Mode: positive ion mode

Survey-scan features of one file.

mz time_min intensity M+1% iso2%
600.535 15.73 2.2e2 - -
586.526 15.73 2.1e2 - -
490.432 15.73 1.7e2 - -
521.481 15.74 2.1e2 - -
556.469 15.74 1.8e2 - -
525.514 15.75 2.1e2 - -
534.498 15.76 4.1e2 - -
558.497 15.76 2.1e2 - -
622.613 15.76 1.8e2 - -
530.467 15.76 1.7e2 - -
548.512 15.77 4.0e2 - -
512.513 15.77 2.4e2 - -
523.498 15.77 2.4e2 - -
544.481 15.77 1.9e2 - -
507.466 15.77 1.8e2 - -
547.496 15.77 1.8e2 - -
538.528 15.78 4.4e2 - -
537.515 15.78 2.4e2 - -
504.451 15.78 2.2e2 - -
572.507 15.78 2.1e2 - -
498.497 15.79 2.5e2 - -
575.529 15.79 1.8e2 - -
540.542 15.80 3.0e2 37 -
563.531 15.80 2.3e2 - -
553.549 15.80 1.9e2 - -
533.477 15.80 1.7e2 - -
395.221 15.81 2.3e2 33 -
561.506 15.81 1.8e2 - -
464.419 15.81 1.7e2 - -
482.462 15.82 2.8e2 44 -
526.527 15.82 2.8e2 - -
612.553 15.82 1.8e2 - -
576.541 15.83 3.8e2 56 -
565.545 15.83 2.4e2 - -
466.430 15.83 2.0e2 - -
408.929 15.83 2.0e2 - -
561.513 15.83 1.8e2 - -
636.628 15.83 1.8e2 - -
648.625 15.83 1.7e2 - -
562.526 15.84 4.4e2 - -
532.479 15.84 3.0e2 - -
588.541 15.85 2.9e2 - -
570.472 15.85 2.5e2 58 -
558.501 15.85 1.9e2 - -
495.464 15.85 1.8e2 - -
596.599 15.85 1.8e2 41 -
497.482 15.85 1.7e2 - -
556.471 15.85 1.7e2 - -
438.393 15.85 1.7e2 - -
546.495 15.86 2.9e2 - -
531.415 15.86 3.0e2 - -
440.359 15.86 2.0e2 - -
510.497 15.87 3.9e2 - -
563.527 15.87 2.2e2 - -
524.512 15.88 4.1e2 - -
590.559 15.88 3.3e2 - -
560.513 15.88 3.2e2 - -
574.525 15.88 3.1e2 60 -
577.542 15.88 2.0e2 - -
591.554 15.88 2.0e2 - -
551.528 15.89 2.5e2 - -
558.495 15.89 2.0e2 - -
484.480 15.89 1.7e2 - -
480.449 15.91 2.4e2 - -
498.495 15.91 2.3e2 - -
539.530 15.91 2.0e2 - -
552.541 15.92 4.3e2 46 -
521.477 15.92 1.8e2 - -
550.527 15.93 4.6e2 - -
614.520 15.93 2.8e2 - -
608.601 15.93 2.1e2 - -
634.617 15.94 1.9e2 - -
567.561 15.94 1.7e2 - -
589.540 15.94 1.7e2 - -
600.532 15.95 2.3e2 - -
284.297 15.97 2.2e2 26 -
509.479 15.98 2.0e2 - -
525.511 16.01 1.9e2 - -
561.512 16.01 1.7e2 - -
564.543 16.02 4.3e2 - -
554.558 16.02 2.8e2 44 -
582.584 16.02 1.9e2 - -
556.465 16.02 1.8e2 - -
603.551 16.02 1.8e2 - -
581.568 16.02 1.7e2 - -
656.570 16.02 1.7e2 - -
310.310 16.03 6.1e2 28 -
602.557 16.03 2.5e2 - -
608.595 16.03 2.3e2 - -
634.613 16.04 2.1e2 - -
572.507 16.04 2.0e2 - -
539.526 16.04 1.9e2 - -
566.556 16.05 3.9e2 - -
600.538 16.06 2.0e2 - -
558.492 16.06 1.9e2 - -
466.428 16.06 1.8e2 - -
506.465 16.09 2.4e2 - -
620.600 16.09 2.3e2 - -
560.510 16.11 2.4e2 - -
565.542 16.11 2.3e2 - -
526.428 16.11 1.7e2 - -
632.598 16.12 1.9e2 - -
685.522 16.13 1.9e2 68 -
561.502 16.13 1.8e2 - -
593.572 16.13 1.9e2 - -
567.559 16.13 1.8e2 - -
612.540 16.13 1.7e2 - -
568.571 16.14 2.7e2 - -
630.585 16.14 1.8e2 54 -
507.463 16.14 1.8e2 - -
554.554 16.15 2.8e2 - -
528.422 16.15 2.4e2 - -
685.515 16.15 1.8e2 - -
636.627 16.15 1.8e2 - -
336.325 16.19 2.1e2 28 -
593.574 16.19 1.8e2 - -
600.528 16.20 2.1e2 - -
558.488 16.20 1.7e2 - -
604.572 16.21 3.0e2 - -
632.603 16.22 1.9e2 - -
616.570 16.23 2.2e2 - -
579.556 16.23 2.2e2 - -
537.506 16.23 2.1e2 - -
586.527 16.23 1.7e2 - -
509.475 16.23 1.7e2 - -
575.518 16.24 1.8e2 - -
581.570 16.24 1.8e2 - -
529.428 16.24 1.7e2 - -
549.508 16.24 2.0e2 - -
577.536 16.24 1.9e2 - -
605.574 16.25 1.8e2 - -
628.189 16.26 4.5e2 58 43
440.362 16.26 2.6e2 - -
620.607 16.26 2.2e2 - -
593.566 16.27 1.7e2 - -
697.436 16.28 1.7e2 40 -
572.476 16.30 2.6e2 - -
607.585 16.30 2.1e2 - -
606.277 16.31 1.5e3 - -
655.274 16.31 2.6e2 58 -
607.273 16.32 6.7e3 - -
608.292 16.32 3.2e3 25 6
1213.556 16.32 6.3e2 75 34
1212.546 16.32 2.2e2 - -
629.267 16.33 2.3e2 - -
526.427 16.35 1.9e2 - -
577.537 16.36 1.8e2 - -
572.470 16.39 2.6e2 - -
582.586 16.39 2.2e2 - -
593.576 16.39 1.8e2 - -
876.649 16.40 1.7e2 - -
832.627 16.41 2.6e2 53 32
586.508 16.41 1.8e2 - -
535.489 16.41 1.8e2 - -
593.569 16.41 1.7e2 - -
614.517 16.41 2.7e2 - -
528.417 16.43 2.6e2 - -
630.587 16.43 1.7e2 55 -
788.598 16.45 3.8e2 51 -
590.551 16.45 2.7e2 - -
572.472 16.45 2.5e2 - -
563.526 16.45 1.7e2 - -
556.454 16.45 1.7e2 - -
542.439 16.45 1.7e2 - -
568.568 16.46 2.5e2 - -
749.532 16.46 1.7e2 - -
744.575 16.47 4.2e2 52 29
605.568 16.47 1.7e2 - -
565.536 16.48 1.8e2 - -
537.502 16.49 1.8e2 - -
579.562 16.49 1.7e2 - -
447.324 16.50 3.6e2 - -
586.503 16.50 2.1e2 - -
700.552 16.51 5.2e2 52 31
576.537 16.51 2.6e2 - -
570.463 16.51 2.0e2 - -
577.532 16.52 1.7e2 - -
634.615 16.52 2.0e2 - -
648.632 16.52 1.7e2 - -
615.520 16.52 1.7e2 - -
656.533 16.53 5.1e2 48 -
496.475 16.53 2.0e2 - -
628.554 16.53 1.8e2 - -
656.528 16.54 5.0e2 49 -
670.573 16.54 1.9e2 - -
582.589 16.54 1.8e2 - -
610.179 16.56 1.4e3 58 45
101.072 16.56 4.4e2 - -
624.195 16.56 1.8e2 61 47
603.537 16.56 1.7e2 - -
587.496 16.56 1.7e2 - -
537.510 16.56 1.7e2 - -
590.557 16.57 3.0e2 - -
613.180 16.57 2.7e2 92 -
626.540 16.57 1.7e2 - -
667.191 16.58 2.3e2 - -
569.474 16.58 2.1e2 - -
568.478 16.59 4.2e2 - -
572.473 16.59 2.4e2 - -
496.476 16.59 2.1e2 - -
668.200 16.59 1.8e2 - -
608.594 16.61 2.3e2 - -
596.601 16.61 1.8e2 - -
484.384 16.62 2.6e2 - -
525.474 16.62 2.4e2 - -
593.573 16.62 1.7e2 - -
480.435 16.63 3.0e2 - -
485.380 16.63 2.4e2 - -
616.564 16.64 2.0e2 - -
149.025 16.66 5.5e2 - -
392.287 16.67 7.0e2 - -
413.266 16.67 5.0e2 30 -
279.163 16.67 2.8e2 - -
582.583 16.67 2.2e2 - -
167.037 16.67 1.7e2 - -
588.534 16.68 1.9e2 - -
393.303 16.69 2.8e2 - -
371.315 16.69 2.8e2 30 -
563.519 16.69 1.8e2 - -
561.492 16.69 1.7e2 - -
568.571 16.71 2.3e2 44 -
573.469 16.71 2.0e2 - -
586.510 16.71 1.9e2 - -
616.571 16.72 1.8e2 - -
612.516 16.73 1.9e2 - -
646.613 16.73 1.9e2 - -
600.522 16.73 1.9e2 - -
595.588 16.77 1.6e2 - -
524.499 16.78 2.9e2 - -
551.509 16.79 1.8e2 - -
565.542 16.79 1.7e2 - -
480.442 16.80 2.0e2 - -
607.583 16.80 1.7e2 - -
642.570 16.81 1.8e2 - -
537.511 16.81 1.7e2 - -
658.520 16.83 2.4e2 - -
454.395 16.83 2.2e2 - -
630.583 16.83 1.8e2 - -
603.536 16.83 1.7e2 - -
658.510 16.84 2.1e2 - -
614.517 16.84 2.8e2 - -
644.597 16.84 1.7e2 - -
536.161 16.85 1.3e3 53 38
640.562 16.85 1.8e2 - -
521.471 16.86 1.6e2 - -
506.460 16.88 1.9e2 - -
504.443 16.90 1.7e2 - -
596.604 16.90 2.0e2 - -
636.631 16.90 1.7e2 - -
468.417 16.92 2.1e2 - -
612.523 16.92 1.8e2 - -
537.500 16.93 1.9e2 - -
563.483 16.94 3.7e2 - -
572.476 16.94 2.4e2 - -
585.467 16.95 2.4e2 - -
758.214 16.95 1.7e2 - -
764.523 16.95 4.2e2 58 -
769.481 16.95 2.4e2 - -
702.207 16.99 2.7e2 54 56
619.574 17.01 1.7e2 - -
338.322 17.01 2.5e3 - -
339.342 17.01 1.4e3 - -
675.667 17.01 9.6e2 54 19
338.788 17.01 3.3e2 - -
338.871 17.01 2.3e2 - -
573.477 17.01 1.9e2 - -
321.317 17.01 1.7e2 - -
340.356 17.02 2.5e2 - -
600.529 17.02 2.2e2 - -
593.558 17.02 2.1e2 - -
635.602 17.03 1.7e2 - -
506.464 17.04 2.1e2 - -
537.511 17.04 1.9e2 - -
626.549 17.04 1.7e2 - -
454.406 17.05 3.0e2 - -
560.509 17.05 2.3e2 - -
607.581 17.05 1.9e2 - -
556.461 17.06 2.0e2 - -
542.452 17.06 1.8e2 - -
484.386 17.06 3.1e2 - -
526.428 17.06 2.0e2 - -
684.592 17.06 1.9e2 - -
396.338 17.06 1.9e2 - -
592.572 17.07 3.8e2 - -
614.517 17.07 3.4e2 - -
644.591 17.07 2.1e2 58 -
539.523 17.07 1.8e2 - -
580.571 17.08 3.8e2 - -
468.418 17.08 2.6e2 - -
582.585 17.08 2.6e2 45 -
591.547 17.08 2.2e2 - -
565.536 17.08 2.1e2 - -
509.476 17.08 1.7e2 - -
658.613 17.08 1.7e2 - -
494.461 17.09 2.6e2 - -
530.457 17.09 1.9e2 - -
519.457 17.09 1.7e2 - -
410.354 17.09 1.7e2 - -
674.637 17.09 1.7e2 - -
568.571 17.10 2.5e2 - -
523.492 17.10 2.2e2 - -
549.506 17.10 2.2e2 - -
551.521 17.10 2.1e2 - -
586.517 17.10 2.0e2 - -
512.512 17.10 2.0e2 - -
612.523 17.10 1.9e2 - -
518.462 17.11 2.0e2 - -
561.499 17.11 2.0e2 - -
493.441 17.11 1.7e2 - -
664.650 17.12 1.8e2 - -
567.557 17.12 1.7e2 - -
578.557 17.12 4.0e2 - -
606.585 17.12 3.8e2 - -
621.605 17.12 1.7e2 - -
594.584 17.13 3.7e2 - -
524.508 17.13 3.3e2 - -
596.598 17.13 2.6e2 - -
581.573 17.13 1.9e2 - -
603.549 17.13 1.8e2 - -
626.561 17.13 1.8e2 - -
590.554 17.14 3.5e2 55 -
440.361 17.14 2.7e2 - -
570.470 17.14 2.6e2 - -
554.554 17.14 2.4e2 - -
573.473 17.14 2.2e2 - -
593.570 17.15 2.4e2 - -
605.570 17.15 1.8e2 - -
424.373 17.15 1.8e2 - -
618.585 17.16 3.3e2 - -
646.613 17.16 2.5e2 58 -
644.599 17.16 2.2e2 - -
526.530 17.16 2.1e2 - -
529.430 17.16 2.0e2 - -
549.505 17.17 2.1e2 - -
621.594 17.17 2.0e2 - -
571.470 17.17 2.0e2 - -
601.515 17.17 1.9e2 - -
553.540 17.17 1.9e2 - -
464.416 17.17 1.7e2 - -
676.649 17.17 1.7e2 - -
495.451 17.17 1.7e2 - -
640.576 17.17 1.7e2 - -
538.524 17.17 3.5e2 - -
630.581 17.17 2.3e2 - -
563.519 17.17 2.3e2 - -
615.517 17.17 2.2e2 - -
628.563 17.17 2.1e2 - -
441.365 17.17 1.7e2 - -
517.434 17.17 1.7e2 - -
579.553 17.18 2.2e2 - -
401.288 17.18 1.9e2 - -
595.588 17.18 1.9e2 - -
619.581 17.18 1.9e2 - -
607.584 17.18 1.8e2 - -
525.509 17.18 1.7e2 - -
663.453 17.19 3.5e2 47 -
694.494 17.19 2.0e2 72 -
764.527 17.20 6.5e2 40 -
763.509 17.20 5.7e2 - -
750.518 17.20 3.7e2 64 24
656.571 17.20 2.4e2 52 -
708.510 17.20 2.4e2 52 -
557.457 17.20 1.8e2 - -
565.542 17.21 2.0e2 - -
521.472 17.21 1.8e2 - -
604.570 17.23 3.5e2 - -
600.526 17.23 2.4e2 - -
509.476 17.23 1.8e2 - -
572.475 17.23 3.1e2 - -
440.364 17.23 3.0e2 - -
419.323 17.23 2.3e2 - -
624.622 17.23 1.8e2 - -
482.435 17.24 3.0e2 - -
616.565 17.24 2.6e2 - -
540.539 17.24 2.2e2 - -
424.370 17.24 1.8e2 - -
567.557 17.24 1.7e2 - -
602.554 17.25 2.7e2 - -
596.602 17.25 2.5e2 46 -
526.524 17.25 2.0e2 - -
700.599 17.26 2.4e2 - -
573.479 17.26 2.2e2 - -
660.627 17.26 2.1e2 - -
579.560 17.26 1.9e2 - -
490.430 17.26 1.8e2 - -
698.609 17.26 1.7e2 - -
530.465 17.26 1.7e2 - -
495.458 17.26 1.7e2 - -
528.419 17.27 2.9e2 - -
454.399 17.27 2.6e2 - -
577.535 17.27 2.1e2 - -
672.620 17.27 2.0e2 - -
507.460 17.27 1.9e2 - -
684.198 17.28 5.9e2 67 62
650.641 17.28 2.2e2 - -
607.574 17.28 2.1e2 - -
506.462 17.28 2.7e2 - -
600.518 17.28 2.6e2 - -
614.518 17.29 3.0e2 - -
519.456 17.29 1.8e2 - -
